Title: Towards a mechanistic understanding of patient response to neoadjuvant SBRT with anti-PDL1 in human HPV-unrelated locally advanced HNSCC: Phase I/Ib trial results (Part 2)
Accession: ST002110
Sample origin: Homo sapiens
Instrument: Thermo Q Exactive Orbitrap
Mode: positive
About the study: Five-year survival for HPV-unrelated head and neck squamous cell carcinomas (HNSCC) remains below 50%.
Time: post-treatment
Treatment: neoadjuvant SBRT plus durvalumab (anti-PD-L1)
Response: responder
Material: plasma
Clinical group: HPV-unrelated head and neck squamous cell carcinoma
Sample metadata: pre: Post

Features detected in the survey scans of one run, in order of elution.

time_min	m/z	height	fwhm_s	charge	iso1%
0.47	166.943	3.1e4	16	-	-
0.47	155.070	2.7e4	12	-	-
0.47	187.984	2.5e4	20	-	-
0.47	254.050	2.4e4	4	-	-
0.47	185.153	2.3e4	12	-	-
0.47	135.117	2.3e4	11	-	-
0.47	436.341	2.0e4	6	-	-
0.47	211.044	2.0e4	6	-	-
0.47	156.102	1.8e4	4	-	-
0.47	147.076	1.7e4	3	-	-
0.48	80.948	2.5e4	30	-	-
0.48	234.170	2.1e4	3	-	-
0.48	101.012	2.6e4	10	-	-
0.49	99.014	5.9e4	3	-	-
0.50	134.081	2.3e4	20	-	-
0.50	126.055	2.3e4	5	-	-
0.50	112.076	2.2e4	6	-	-
0.50	161.128	2.1e4	2	-	-
0.50	75.063	1.7e4	3	-	-
0.51	225.075	2.6e4	6	-	-
0.51	159.084	2.1e4	3	-	-
0.52	114.971	2.4e4	3	-	-
0.52	326.937	2.4e4	3	-	-
0.52	173.081	2.0e4	6	-	-
0.52	115.039	1.7e4	2	-	-
0.52	129.091	1.7e4	3	-	-
0.52	211.131	1.6e4	3	-	-
0.53	161.003	2.5e4	10	-	-
0.53	91.050	2.4e4	7	-	-
0.53	135.102	2.2e4	5	-	-
0.53	86.079	2.2e4	6	-	-
0.53	206.988	2.0e4	3	-	-
0.53	129.054	1.9e4	8	-	-
0.53	166.004	1.8e4	4	-	-
0.53	105.110	1.8e4	3	-	-
0.55	114.965	2.6e4	31	-	-
0.56	180.950	3.1e5	1	-	-
0.56	182.947	2.5e5	1	-	-
0.56	110.522	1.1e5	5	-	-
0.56	151.950	4.3e5	2	-	-
0.56	153.948	2.8e5	2	-	-
0.56	167.963	2.3e5	2	-	-
0.56	169.960	1.4e5	2	-	-
0.56	162.984	1.2e5	1	-	-
0.56	105.963	1.1e5	1	-	-
0.56	171.959	1.0e5	2	-	-
0.56	121.958	9.7e4	2	-	-
0.57	84.011	3.5e5	1	-	-
0.57	89.507	3.2e5	2	-	-
0.57	271.916	3.2e5	2	-	-
0.57	299.970	3.0e5	3	-	-
0.57	184.003	2.9e5	3	-	-
0.57	198.011	2.8e5	3	-	-
0.57	279.924	2.7e5	3	-	-
0.57	159.017	2.5e5	1	-	-
0.57	279.910	2.3e5	1	-	-
0.57	158.981	2.0e5	3	-	-
0.57	312.943	1.8e5	2	-	-
0.57	133.968	1.5e5	3	-	-
0.57	105.021	1.4e5	3	-	-
0.57	91.504	1.3e5	3	-	-
0.57	174.995	1.2e5	2	-	-
0.57	249.945	1.2e5	2	-	-
0.57	283.906	1.0e5	1	-	-
0.57	276.913	7.9e4	2	-	-
0.57	320.951	6.2e4	2	-	-
0.57	84.038	3.5e5	3	-	-
0.57	154.036	2.9e5	3	-	-
0.57	315.941	2.8e5	3	-	-
0.57	274.914	2.5e5	3	-	-
0.57	117.990	1.8e5	3	-	-
0.57	371.921	1.6e5	3	-	-
0.57	218.948	1.4e5	2	-	-
0.57	175.003	1.3e5	3	-	-
0.57	136.062	1.2e5	2	-	-
0.57	416.899	1.1e5	2	-	-
0.57	170.041	1.1e5	2	-	-
0.57	299.963	8.7e4	2	-	-
0.58	74.033	3.5e5	3	-	-
0.58	165.051	3.3e5	3	-	-
0.58	247.948	3.2e5	3	-	-
0.58	346.908	2.4e5	3	-	-
0.58	218.984	2.0e5	2	-	-
0.58	111.537	2.0e5	4	-	-
0.58	387.935	1.9e5	2	-	-
0.58	251.929	1.8e5	3	-	-
0.58	86.993	1.4e5	2	-	-
0.58	371.957	1.2e5	1	-	-
0.58	231.971	1.1e5	3	-	-
0.58	72.028	1.1e5	2	-	-
0.58	325.019	1.1e5	2	-	-
0.58	91.527	1.0e5	3	-	-
0.58	170.012	1.0e5	2	-	-
0.58	88.525	9.1e4	2	-	-
0.58	489.853	8.9e4	1	-	-
0.59	147.516	4.5e5	3	-	-
0.59	254.986	2.2e5	2	-	-
0.59	442.878	1.9e5	2	-	-
0.59	263.946	1.5e5	2	-	-
0.59	120.032	1.4e5	2	-	-
0.59	92.541	1.3e5	2	-	-
0.59	127.003	1.3e5	2	-	-
0.59	68.982	1.3e5	2	-	-
0.59	142.071	1.2e5	3	-	-
0.59	211.039	1.2e5	3	-	-
0.59	174.991	1.2e5	2	-	-
0.59	155.013	1.2e5	2	-	-
0.59	244.946	1.2e5	2	-	-
0.59	302.003	1.0e5	2	-	-
0.59	114.026	8.4e4	3	-	-
0.59	71.530	7.9e4	3	-	-
0.59	165.067	4.4e5	3	-	-
0.59	353.946	4.1e5	3	1	27
0.59	272.961	3.9e5	2	-	-
0.59	410.951	3.6e5	3	-	-
0.59	159.017	3.4e5	1	-	-
0.59	229.937	3.3e5	2	-	-
0.59	142.052	3.0e5	3	-	-
0.59	138.511	2.2e5	2	-	-
0.59	93.015	1.9e5	4	-	-
0.59	134.012	1.7e5	2	-	-
0.59	361.892	1.7e5	2	-	-
0.59	483.904	1.6e5	2	-	-
0.59	394.973	1.6e5	2	-	-
0.59	325.951	1.6e5	2	-	-
0.59	231.935	1.6e5	2	-	-
0.59	256.983	1.6e5	2	-	-
0.59	139.527	1.6e5	1	-	-
0.59	340.997	1.4e5	2	-	-
0.59	235.952	1.4e5	2	-	-
0.59	103.532	1.3e5	3	-	-
0.59	197.041	1.3e5	2	-	-
0.59	144.992	1.3e5	3	-	-
0.59	177.007	1.2e5	3	-	-
0.59	142.035	1.2e5	2	-	-
0.59	74.975	1.1e5	3	-	-
0.59	400.922	1.1e5	2	-	-
0.59	292.925	1.0e5	2	-	-
0.59	204.889	9.5e4	2	-	-
0.59	81.016	8.7e4	3	-	-
0.59	99.044	7.9e4	2	-	-
0.59	136.001	7.2e4	2	-	-
0.60	263.926	4.0e5	3	-	-
0.60	328.897	3.1e5	3	-	-
0.60	499.882	2.8e5	3	-	-
0.60	362.886	2.7e5	3	-	-
0.60	359.895	2.4e5	3	-	-
0.60	247.912	2.2e5	3	-	-
0.60	105.003	2.1e5	3	-	-
0.60	216.018	1.8e5	3	-	-
0.60	136.008	1.8e5	2	-	-
0.60	88.528	1.4e5	3	-	-
0.60	107.031	1.3e5	2	-	-
0.60	100.529	1.1e5	3	-	-
0.60	284.986	1.1e5	2	-	-
0.60	236.921	9.4e4	3	-	-
0.60	168.010	4.6e5	3	-	-
0.60	344.875	4.4e5	3	-	-
0.60	143.011	4.4e5	4	-	-
0.60	186.044	4.3e5	3	-	-
0.60	181.028	4.2e5	3	-	-
0.60	143.048	4.2e5	3	-	-
0.60	81.014	4.0e5	3	-	-
0.60	231.065	3.9e5	2	-	-
0.60	474.832	3.6e5	2	-	-
0.60	140.002	3.4e5	3	-	-
0.60	104.523	3.3e5	3	-	-
0.60	341.436	3.1e5	2	-	-
0.60	170.066	3.0e5	3	-	-
0.60	72.009	3.0e5	3	-	-
0.60	375.873	2.9e5	3	-	-
0.60	111.549	2.9e5	3	-	-
0.60	426.928	2.9e5	3	-	-
0.60	186.019	2.9e5	3	-	-
0.60	80.988	2.8e5	3	-	-
0.60	155.505	2.7e5	3	-	-
0.60	157.028	2.6e5	4	-	-
0.60	104.532	2.6e5	3	-	-
0.60	300.963	2.4e5	3	-	-
0.60	106.029	2.3e5	3	-	-
0.60	515.859	2.1e5	3	-	-
0.60	146.499	2.1e5	2	-	-
0.60	156.014	2.0e5	3	-	-
0.60	243.959	2.0e5	2	-	-
0.60	260.924	1.9e5	3	-	-
0.60	212.032	1.9e5	2	-	-
0.60	158.049	1.8e5	3	-	-
0.60	126.983	1.7e5	3	-	-
0.60	124.544	1.7e5	2	-	-
0.60	106.023	1.6e5	2	-	-
0.60	588.813	1.5e5	2	-	-
0.60	92.024	1.4e5	2	-	-
0.60	88.953	1.4e5	3	-	-
0.60	96.526	1.3e5	2	-	-
0.60	140.015	1.2e5	2	-	-
0.60	119.995	1.1e5	2	-	-
0.60	274.950	1.0e5	2	-	-
0.60	265.923	9.2e4	3	-	-
0.61	109.042	4.0e5	3	-	-
0.61	115.087	4.0e5	3	-	-
